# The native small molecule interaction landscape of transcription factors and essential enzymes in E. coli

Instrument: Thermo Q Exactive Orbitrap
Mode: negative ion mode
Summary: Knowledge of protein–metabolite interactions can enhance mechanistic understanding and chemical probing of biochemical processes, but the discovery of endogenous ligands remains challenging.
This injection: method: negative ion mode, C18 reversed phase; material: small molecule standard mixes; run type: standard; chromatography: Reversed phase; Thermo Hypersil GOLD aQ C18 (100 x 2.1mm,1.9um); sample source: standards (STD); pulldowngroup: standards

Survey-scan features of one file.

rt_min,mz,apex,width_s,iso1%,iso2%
9.54,626.547,5.5e4,7,-,-
9.54,431.192,4.5e4,13,-,-
9.54,770.794,4.5e4,15,-,-
9.54,561.290,3.9e4,6,-,-
9.57,567.301,4.8e4,22,-,-
9.57,282.979,4.1e4,12,-,-
9.57,419.265,3.8e4,7,-,-
9.59,357.228,4.5e4,18,-,-
9.60,396.392,6.0e4,31,-,-
9.60,535.276,5.5e4,49,-,-
9.60,284.924,5.1e4,33,-,-
9.64,467.204,4.1e4,7,-,-
9.64,526.907,3.9e4,9,-,-
9.65,453.234,4.5e4,16,-,-
9.65,295.954,4.3e4,12,-,-
9.67,444.881,4.6e4,7,-,-
9.67,302.899,4.6e4,10,-,-
9.67,467.373,3.9e4,12,-,-
9.69,740.777,4.6e4,13,-,-
9.70,391.233,5.4e4,14,-,-
9.70,195.102,5.1e4,13,-,-
9.70,467.303,4.4e4,4,-,-
9.72,551.306,5.4e4,19,-,-
9.72,399.202,4.9e4,22,-,-
9.72,385.222,4.8e4,12,-,-
9.72,271.191,4.1e4,16,-,-
9.75,364.937,5.0e4,52,-,-
9.75,479.322,4.4e4,13,-,-
9.77,398.912,4.6e4,6,-,-
9.77,299.113,4.5e4,9,-,-
9.79,587.878,4.2e4,11,-,-
9.80,445.208,5.5e4,16,-,-
9.80,467.285,4.9e4,11,-,-
9.80,708.831,4.4e4,13,-,-
9.82,379.197,4.2e4,10,-,-
9.82,409.162,4.2e4,7,-,-
9.82,325.201,4.1e4,11,-,-
9.85,208.996,5.3e4,13,-,-
9.87,224.973,3.9e4,11,-,-
9.92,473.238,5.3e4,4,-,-
